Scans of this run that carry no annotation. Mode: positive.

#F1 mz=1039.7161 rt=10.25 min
<peaks>
133.087[5]
177.113[2]
265.255[4]
283.265[40]
284.268[8]
309.281[100]
310.284[21]
311.291[4]
353.306[2]
1036.237[4]
1036.736[5]
1037.234[3]
1037.733[3]
1039.719[18]
</peaks>

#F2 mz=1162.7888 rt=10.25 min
<peaks>
133.087[4]
177.114[3]
265.255[3]
283.266[11]
309.281[100]
310.284[22]
311.290[4]
353.306[3]
569.405[2]
613.431[3]
657.458[2]
701.482[2]
745.507[2]
1159.306[6]
1159.812[8]
1160.310[5]
1160.816[4]
1162.791[21]
</peaks>

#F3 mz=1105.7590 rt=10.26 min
<peaks>
89.060[3]
133.087[5]
177.114[3]
265.254[3]
283.266[36]
284.269[8]
309.281[100]
310.284[23]
311.290[4]
353.308[2]
1102.277[5]
1102.777[6]
1103.278[4]
1103.774[3]
1105.758[18]
</peaks>

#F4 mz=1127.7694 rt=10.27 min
<peaks>
89.060[2]
133.087[5]
177.114[3]
265.254[3]
283.265[32]
284.269[7]
309.281[100]
310.285[21]
311.290[3]
353.308[3]
1096.249[3]
1124.291[5]
1124.792[8]
1125.292[5]
1125.790[2]
1127.772[19]
</peaks>

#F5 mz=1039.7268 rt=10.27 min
<peaks>
89.060[2]
133.087[5]
177.114[2]
265.255[5]
283.266[38]
284.269[8]
309.281[100]
310.285[21]
311.291[4]
569.403[2]
1036.238[4]
1036.740[5]
1037.242[4]
1037.743[2]
1039.719[18]
</peaks>

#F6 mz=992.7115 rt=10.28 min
<peaks>
89.060[2]
133.087[6]
265.257[7]
283.266[45]
284.269[10]
307.266[3]
309.281[100]
310.284[24]
311.291[4]
992.708[3]
</peaks>

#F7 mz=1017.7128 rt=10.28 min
<peaks>
133.087[5]
177.114[2]
247.243[2]
265.255[5]
283.266[41]
284.269[9]
307.266[2]
309.281[100]
310.285[21]
311.293[5]
1014.224[3]
1014.721[5]
1015.225[3]
1015.706[3]
1016.207[2]
1017.707[18]
</peaks>

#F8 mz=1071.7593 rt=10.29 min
<peaks>
89.060[3]
133.087[5]
177.114[2]
265.255[4]
283.265[13]
284.268[3]
309.281[100]
310.285[21]
311.290[4]
353.308[2]
1069.738[4]
1070.237[4]
1071.760[4]
</peaks>

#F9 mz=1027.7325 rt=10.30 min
<peaks>
89.060[2]
133.087[4]
177.114[2]
265.255[6]
283.265[17]
284.268[4]
307.267[2]
309.281[100]
310.285[22]
311.292[5]
1025.710[6]
1026.212[6]
1027.727[4]
</peaks>

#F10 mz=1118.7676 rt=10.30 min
<peaks>
133.087[4]
177.113[2]
265.254[4]
283.265[13]
284.269[2]
309.281[100]
310.285[22]
311.289[4]
353.308[3]
569.405[2]
613.431[2]
1115.283[7]
1115.784[9]
1116.287[6]
1116.787[3]
1118.766[21]
</peaks>

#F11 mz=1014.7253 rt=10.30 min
<peaks>
89.060[3]
133.087[5]
177.114[3]
265.254[5]
283.265[44]
284.269[10]
307.266[2]
309.281[100]
310.285[21]
311.291[5]
1014.727[3]
</peaks>

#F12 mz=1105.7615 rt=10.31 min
<peaks>
133.087[5]
177.113[2]
265.255[3]
283.265[35]
284.270[7]
309.281[100]
310.284[21]
311.290[4]
353.307[2]
1102.275[5]
1102.777[7]
1103.279[5]
1103.775[4]
1105.757[20]
</peaks>

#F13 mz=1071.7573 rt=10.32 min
<peaks>
89.060[2]
133.087[5]
177.114[2]
265.255[4]
283.265[12]
284.269[3]
309.281[100]
310.284[21]
311.290[3]
353.307[2]
1069.737[4]
1070.237[4]
1071.758[4]
</peaks>

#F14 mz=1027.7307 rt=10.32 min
<peaks>
89.060[2]
133.087[4]
177.113[2]
265.254[5]
283.265[18]
284.268[3]
307.265[3]
309.281[100]
310.284[20]
311.292[6]
1025.710[6]
1026.210[7]
1027.730[4]
</peaks>

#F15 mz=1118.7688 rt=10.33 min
<peaks>
133.087[4]
177.113[2]
265.255[4]
283.265[14]
284.269[2]
309.281[100]
310.284[23]
311.290[4]
353.308[3]
569.405[2]
613.431[2]
657.457[2]
1115.280[7]
1115.784[8]
1116.287[6]
1116.785[3]
1118.766[22]
</peaks>

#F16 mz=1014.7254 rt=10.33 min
<peaks>
89.060[3]
133.086[6]
177.113[2]
265.255[5]
283.266[43]
284.269[8]
307.265[2]
309.281[100]
310.285[21]
311.291[4]
353.308[2]
1014.725[4]
</peaks>

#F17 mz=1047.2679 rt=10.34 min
<peaks>
133.087[5]
265.254[6]
283.265[19]
284.269[4]
309.281[100]
310.284[20]
311.292[3]
</peaks>

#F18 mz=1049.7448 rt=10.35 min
<peaks>
89.061[2]
133.087[4]
177.113[2]
265.254[5]
283.265[14]
284.269[3]
309.281[100]
310.284[22]
311.291[5]
353.307[2]
1047.721[4]
1048.224[6]
1049.746[4]
</peaks>

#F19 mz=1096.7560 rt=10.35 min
<peaks>
133.087[4]
265.255[4]
283.265[16]
284.268[3]
309.281[100]
310.284[21]
311.290[3]
353.308[3]
613.432[2]
1093.265[6]
1093.770[7]
1094.274[4]
1094.772[3]
1096.751[19]
</peaks>

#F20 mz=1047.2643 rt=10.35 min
<peaks>
133.087[5]
177.114[2]
265.254[6]
283.265[21]
284.270[4]
309.281[100]
310.284[23]
311.290[4]
353.307[2]
</peaks>

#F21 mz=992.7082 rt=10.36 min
<peaks>
89.061[3]
133.087[8]
177.114[2]
265.254[5]
281.250[2]
283.265[43]
284.269[9]
307.265[4]
309.281[100]
310.284[19]
311.290[6]
988.665[3]
989.163[2]
991.179[2]
992.716[4]
</peaks>

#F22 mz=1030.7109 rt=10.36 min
<peaks>
133.087[5]
177.114[2]
265.255[6]
283.265[24]
284.269[4]
309.281[100]
310.285[21]
311.293[7]
1026.712[2]
1027.228[5]
1027.733[4]
1028.227[3]
1028.710[3]
1029.204[4]
1030.715[15]
</peaks>

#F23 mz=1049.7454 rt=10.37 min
<peaks>
89.060[2]
133.087[5]
177.113[2]
265.254[5]
283.265[15]
284.269[2]
309.281[100]
310.284[21]
311.291[4]
353.307[2]
1047.719[5]
1048.222[6]
1049.742[3]
</peaks>

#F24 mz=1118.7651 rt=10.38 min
<peaks>
133.087[4]
265.254[4]
283.265[13]
284.267[2]
309.281[100]
310.284[22]
311.289[4]
353.305[3]
569.406[2]
613.430[2]
1115.283[7]
1115.784[7]
1116.286[5]
1116.783[4]
1118.765[22]
</peaks>

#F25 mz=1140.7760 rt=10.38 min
<peaks>
133.087[5]
177.114[2]
265.254[4]
283.266[10]
309.281[100]
310.285[23]
311.289[4]
353.308[3]
569.405[2]
613.431[2]
657.456[2]
1137.294[7]
1137.799[8]
1138.299[6]
1138.798[3]
1140.779[24]
</peaks>

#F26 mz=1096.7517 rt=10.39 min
<peaks>
133.087[4]
177.114[2]
265.255[4]
283.265[17]
284.269[3]
309.281[100]
310.285[22]
311.290[3]
353.308[2]
525.378[2]
569.405[2]
613.429[2]
701.482[2]
1093.269[5]
1093.770[7]
1094.272[6]
1094.772[3]
1096.753[20]
</peaks>

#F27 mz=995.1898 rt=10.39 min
<peaks>
89.060[2]
133.087[5]
177.114[2]
239.236[2]
265.254[5]
283.266[43]
284.269[8]
307.265[3]
309.281[100]
310.284[23]
311.293[7]
992.206[3]
992.705[4]
993.197[3]
993.686[3]
995.191[29]
</peaks>

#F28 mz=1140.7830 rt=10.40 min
<peaks>
89.060[2]
133.087[4]
177.114[2]
265.253[3]
283.265[11]
309.281[100]
310.284[23]
311.290[3]
353.307[3]
569.404[2]
613.430[2]
657.457[2]
701.480[2]
1137.295[7]
1137.798[7]
1138.300[6]
1138.802[3]
1140.778[22]
</peaks>

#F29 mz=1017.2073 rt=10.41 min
<peaks>
89.059[2]
95.086[2]
133.087[5]
265.255[5]
283.265[43]
284.269[8]
307.265[2]
309.281[100]
310.284[24]
311.294[5]
1014.221[4]
1014.732[6]
1015.224[4]
1015.703[4]
1017.203[32]
</peaks>

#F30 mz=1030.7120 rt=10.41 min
<peaks>
133.087[4]
265.255[5]
283.266[23]
284.269[4]
309.281[100]
310.285[22]
311.292[7]
1026.712[2]
1027.224[5]
1027.731[4]
1028.232[3]
1028.710[4]
1029.206[4]
1030.714[15]
</peaks>

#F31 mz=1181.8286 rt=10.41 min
<peaks>
89.061[2]
133.088[7]
177.114[3]
265.254[3]
283.266[9]
309.281[100]
310.284[20]
311.291[3]
353.308[3]
1179.813[2]
1180.303[2]
1181.823[5]
</peaks>

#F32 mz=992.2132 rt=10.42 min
<peaks>
89.061[2]
133.087[6]
177.112[3]
247.244[2]
265.254[6]
283.265[50]
284.269[9]
307.265[5]
309.281[100]
310.285[23]
311.294[6]
988.158[6]
988.659[8]
989.167[3]
992.209[4]
</peaks>

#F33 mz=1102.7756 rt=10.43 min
<peaks>
89.060[2]
133.087[6]
177.113[3]
265.255[3]
283.265[40]
284.269[7]
309.281[100]
310.284[20]
311.289[3]
353.306[2]
1102.779[5]
</peaks>

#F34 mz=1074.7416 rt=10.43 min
<peaks>
133.087[4]
265.254[5]
283.265[18]
284.267[3]
309.281[100]
310.285[22]
311.290[4]
353.307[2]
525.379[2]
569.405[2]
613.431[2]
1070.738[2]
1071.252[6]
1071.756[6]
1072.260[4]
1072.756[3]
1074.739[18]
</peaks>

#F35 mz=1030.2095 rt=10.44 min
<peaks>
133.087[4]
265.255[5]
283.265[21]
284.268[4]
309.281[100]
310.284[21]
311.292[6]
1026.208[4]
1026.711[5]
1027.227[4]
1027.730[5]
1028.232[3]
1028.708[3]
1030.211[24]
</peaks>

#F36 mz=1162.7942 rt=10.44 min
<peaks>
133.087[4]
177.114[2]
265.255[3]
283.265[10]
309.281[100]
310.284[23]
311.290[4]
353.306[2]
569.402[2]
613.428[2]
657.457[2]
701.481[2]
789.536[2]
1159.307[6]
1159.813[8]
1160.314[6]
1160.808[3]
1162.792[23]
</peaks>

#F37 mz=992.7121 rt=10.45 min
<peaks>
89.062[3]
133.085[5]
177.114[3]
265.255[5]
283.266[43]
284.269[9]
307.265[3]
309.281[100]
310.285[19]
311.295[6]
353.306[2]
988.662[5]
989.156[3]
992.709[3]
</peaks>

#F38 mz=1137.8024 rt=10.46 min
<peaks>
89.061[3]
133.087[5]
177.114[3]
265.255[4]
283.265[7]
309.281[100]
310.284[21]
311.290[3]
353.307[3]
1135.782[2]
1136.281[2]
1137.797[5]
</peaks>

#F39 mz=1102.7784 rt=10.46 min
<peaks>
89.061[2]
133.086[6]
177.113[3]
265.253[3]
283.265[39]
284.269[8]
309.281[100]
310.284[22]
311.290[3]
353.309[2]
1102.778[5]
</peaks>

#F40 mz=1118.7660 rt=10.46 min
<peaks>
89.060[2]
133.087[5]
265.254[4]
283.265[12]
284.269[2]
309.281[100]
310.284[23]
311.290[4]
353.307[3]
569.404[2]
613.430[2]
701.481[2]
1115.281[6]
1115.782[8]
1116.284[5]
1116.789[3]
1118.766[23]
</peaks>

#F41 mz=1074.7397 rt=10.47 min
<peaks>
133.087[4]
177.114[2]
265.254[5]
283.266[19]
284.269[3]
309.281[100]
310.284[22]
311.290[4]
353.309[2]
525.378[2]
569.403[2]
1070.737[2]
1071.254[5]
1071.757[6]
1072.260[4]
1072.755[3]
1074.738[20]
</peaks>

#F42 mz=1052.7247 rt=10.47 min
<peaks>
133.087[4]
265.255[5]
283.266[18]
284.269[4]
309.281[100]
310.285[22]
311.292[5]
613.431[2]
1048.723[3]
1049.240[5]
1049.745[5]
1050.248[4]
1050.735[3]
1052.725[19]
</peaks>

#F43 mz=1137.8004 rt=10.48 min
<peaks>
89.060[2]
133.087[6]
177.113[2]
265.254[3]
283.264[7]
309.281[100]
310.284[21]
311.291[3]
353.307[2]
1136.276[2]
1137.795[5]
</peaks>

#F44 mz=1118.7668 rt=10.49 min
<peaks>
133.087[4]
265.254[5]
283.265[13]
284.268[3]
309.281[100]
310.284[22]
311.290[4]
353.308[3]
569.401[2]
613.430[2]
1115.279[6]
1115.785[8]
1116.285[5]
1116.781[3]
1118.765[25]
</peaks>

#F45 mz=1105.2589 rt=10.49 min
<peaks>
133.087[5]
265.255[3]
283.265[35]
284.269[7]
309.281[100]
310.284[22]
311.291[4]
353.307[2]
1074.234[2]
1102.278[4]
1102.773[5]
1103.273[4]
1105.256[32]
</peaks>

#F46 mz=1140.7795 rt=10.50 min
<peaks>
133.087[5]
177.113[2]
265.255[3]
283.265[10]
309.281[100]
310.284[22]
311.289[4]
353.307[3]
613.429[3]
657.456[3]
701.480[2]
1137.295[7]
1137.796[9]
1138.300[6]
1138.801[3]
1140.777[25]
</peaks>

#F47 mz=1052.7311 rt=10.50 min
<peaks>
89.061[2]
133.087[4]
265.255[5]
283.265[19]
284.269[4]
309.281[100]
310.284[21]
311.291[4]
1048.726[2]
1049.238[6]
1049.744[6]
1050.247[4]
1050.736[3]
1051.222[3]
1052.725[19]
</peaks>

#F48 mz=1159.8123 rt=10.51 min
<peaks>
89.060[2]
133.087[5]
177.114[3]
265.254[3]
283.265[8]
309.281[100]
310.284[21]
311.290[3]
353.307[3]
613.429[2]
1157.793[2]
1158.296[3]
1159.810[5]
</peaks>

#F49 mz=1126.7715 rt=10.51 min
<peaks>
89.061[2]
133.087[5]
177.114[2]
265.255[3]
283.265[36]
284.269[7]
309.280[100]
310.284[22]
311.290[4]
353.308[2]
569.401[2]
1095.749[2]
1096.250[3]
1124.293[5]
1124.790[6]
1126.768[22]
</peaks>

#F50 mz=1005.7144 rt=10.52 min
<peaks>
89.059[2]
133.087[6]
177.113[3]
265.254[5]
283.264[21]
284.269[5]
307.266[3]
309.281[100]
310.284[21]
311.295[9]
1003.696[7]
1004.197[11]
1005.714[3]
</peaks>

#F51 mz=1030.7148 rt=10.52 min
<peaks>
133.087[4]
177.114[2]
265.255[6]
283.265[24]
284.269[5]
309.281[100]
310.285[24]
311.292[6]
1026.714[3]
1027.223[4]
1027.723[4]
1028.233[4]
1028.704[3]
1029.205[4]
1030.711[17]
</peaks>

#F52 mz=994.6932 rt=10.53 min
<peaks>
89.061[2]
133.087[5]
265.254[6]
283.265[44]
284.268[10]
307.266[3]
309.281[100]
310.283[21]
311.293[7]
331.178[2]
991.189[3]
992.205[4]
992.714[5]
994.687[29]
</peaks>

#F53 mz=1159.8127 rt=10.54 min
<peaks>
89.060[2]
133.087[6]
177.114[3]
265.255[3]
283.264[7]
309.281[100]
310.285[22]
311.289[4]
353.307[3]
1157.796[3]
1158.289[3]
1159.812[4]
</peaks>

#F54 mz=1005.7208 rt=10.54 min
<peaks>
89.060[2]
133.086[5]
177.111[2]
265.254[5]
283.265[22]
284.269[4]
307.264[3]
309.281[100]
310.284[20]
311.295[10]
1003.694[9]
1004.198[11]
1005.711[3]
</peaks>

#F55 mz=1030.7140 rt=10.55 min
<peaks>
133.087[4]
265.255[5]
283.265[23]
284.268[4]
309.281[100]
310.284[23]
311.292[6]
525.376[2]
1026.709[3]
1027.226[5]
1027.732[4]
1028.233[3]
1028.705[4]
1029.202[4]
1030.711[18]
</peaks>

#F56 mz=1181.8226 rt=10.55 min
<peaks>
89.060[2]
133.087[6]
177.113[3]
265.256[2]
283.265[8]
284.269[2]
309.281[100]
310.285[22]
311.289[4]
353.310[3]
657.453[2]
1179.802[3]
1180.303[4]
1181.817[5]
</peaks>

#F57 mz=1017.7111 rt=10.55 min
<peaks>
89.061[2]
133.086[5]
177.114[2]
265.253[4]
283.265[36]
284.268[8]
307.265[2]
309.281[100]
310.284[22]
311.289[4]
353.307[2]
1014.220[4]
1014.721[3]
1015.224[3]
1015.705[2]
1016.205[3]
1017.704[20]
</peaks>

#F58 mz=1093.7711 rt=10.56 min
<peaks>
89.060[2]
133.087[5]
177.114[2]
265.254[4]
283.265[12]
284.268[2]
309.281[100]
310.284[21]
311.290[4]
353.307[2]
1091.745[4]
1092.250[4]
1093.770[5]
</peaks>

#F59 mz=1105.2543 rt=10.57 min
<peaks>
89.060[2]
133.087[5]
177.113[2]
265.254[4]
283.265[32]
284.269[7]
309.281[100]
310.284[22]
311.291[4]
353.307[2]
613.429[2]
1102.278[5]
1102.778[6]
1103.275[5]
1105.255[32]
</peaks>

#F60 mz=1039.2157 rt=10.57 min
<peaks>
133.087[4]
265.255[4]
283.265[37]
284.269[8]
309.281[100]
310.285[22]
311.292[4]
1036.234[4]
1036.740[6]
1037.233[4]
1039.216[32]
</peaks>

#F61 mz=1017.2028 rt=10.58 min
<peaks>
133.088[5]
265.254[5]
283.265[37]
284.269[9]
307.262[2]
309.281[100]
310.284[23]
311.294[4]
1014.224[4]
1014.721[5]
1015.220[3]
1015.696[2]
1017.203[33]
</peaks>

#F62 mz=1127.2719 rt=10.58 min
<peaks>
89.060[2]
133.087[5]
177.113[3]
265.254[3]
283.265[34]
284.268[7]
309.281[100]
310.284[22]
311.290[3]
613.427[2]
1096.256[3]
1124.289[4]
1124.789[6]
1125.290[5]
1127.270[30]
</peaks>

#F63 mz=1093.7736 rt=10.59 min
<peaks>
89.060[2]
133.087[4]
177.114[2]
265.255[4]
283.265[11]
284.268[3]
309.281[100]
310.284[20]
311.289[4]
1091.750[4]
1092.252[5]
1093.769[5]
</peaks>

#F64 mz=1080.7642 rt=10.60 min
<peaks>
89.060[2]
133.087[6]
177.113[3]
265.255[4]
283.265[41]
284.268[7]
309.281[100]
310.284[21]
311.291[3]
353.309[2]
1080.762[5]
</peaks>

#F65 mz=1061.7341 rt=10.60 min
<peaks>
89.061[2]
133.087[5]
177.114[2]
265.255[4]
283.265[35]
284.269[7]
309.281[100]
310.284[21]
311.290[4]
353.307[2]
569.403[2]
1058.250[4]
1058.748[6]
1059.251[4]
1059.738[3]
1061.731[22]
</peaks>

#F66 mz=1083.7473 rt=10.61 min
<peaks>
89.060[2]
133.088[5]
265.253[4]
283.265[35]
284.269[6]
309.281[100]
310.284[22]
311.291[4]
353.309[2]
1080.263[4]
1080.763[6]
1081.264[4]
1081.753[3]
1083.744[24]
</peaks>

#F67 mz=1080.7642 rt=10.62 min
<peaks>
89.060[3]
133.087[6]
177.114[3]
265.255[3]
283.265[40]
284.268[9]
309.281[100]
310.284[22]
311.289[2]
353.305[2]
1080.762[4]
</peaks>

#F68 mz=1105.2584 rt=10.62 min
<peaks>
89.060[2]
133.087[5]
177.114[3]
265.255[3]
283.265[33]
284.268[8]
309.281[100]
310.284[22]
311.290[3]
353.307[2]
1102.272[4]
1102.775[6]
1103.275[5]
1105.257[33]
</peaks>

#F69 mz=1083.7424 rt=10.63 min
<peaks>
133.087[5]
177.114[3]
265.254[3]
283.265[35]
284.268[8]
309.281[100]
310.284[23]
311.290[3]
1080.261[5]
1080.765[6]
1081.264[4]
1081.765[3]
1082.238[2]
1083.743[23]
</peaks>

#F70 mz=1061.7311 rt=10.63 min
<peaks>
89.060[2]
133.087[4]
177.113[2]
265.254[3]
283.265[38]
284.269[6]
309.281[100]
310.284[23]
311.289[4]
353.307[2]
1058.253[4]
1058.747[5]
1059.250[4]
1059.745[2]
1061.733[22]
</peaks>

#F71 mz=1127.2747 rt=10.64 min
<peaks>
89.060[2]
133.087[5]
177.114[2]
265.255[3]
283.265[31]
284.269[7]
309.281[100]
310.284[21]
311.289[4]
353.308[2]
569.314[2]
657.454[2]
1095.752[2]
1096.250[2]
1124.287[4]
1124.785[5]
1125.288[4]
1127.270[28]
</peaks>

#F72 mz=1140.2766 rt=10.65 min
<peaks>
89.060[2]
133.087[5]
177.113[2]
265.254[4]
283.265[9]
309.281[100]
310.284[22]
311.289[4]
353.309[3]
569.403[2]
657.455[2]
1136.778[2]
1137.292[7]
1137.798[7]
1138.300[5]
1140.277[40]
</peaks>

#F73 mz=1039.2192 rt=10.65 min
<peaks>
133.087[4]
265.255[5]
283.265[37]
284.269[7]
309.281[100]
310.284[23]
311.289[3]
1036.235[4]
1036.738[5]
1037.241[3]
1037.711[2]
1039.216[36]
</peaks>

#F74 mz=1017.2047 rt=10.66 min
<peaks>
89.059[2]
133.088[5]
177.114[2]
247.243[2]
265.255[4]
283.265[39]
284.270[9]
309.281[100]
310.285[22]
311.289[4]
1014.220[4]
1014.724[4]
1015.223[3]
1015.697[3]
1017.204[37]
</peaks>

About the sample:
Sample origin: Leptospira
Mass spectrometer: maXis
Preparation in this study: Leptospira cultures in EMJH or MM extracted from different culture volumes; C18 reversed-phase UHPLC, Bruker maXis Impact, positive-mode LC-MS/MS.
Sample: extract: 10 mL culture volume extracted; medium: minimal medium (MM); method: C18 RP-UHPLC, maXis Impact, positive mode
Repository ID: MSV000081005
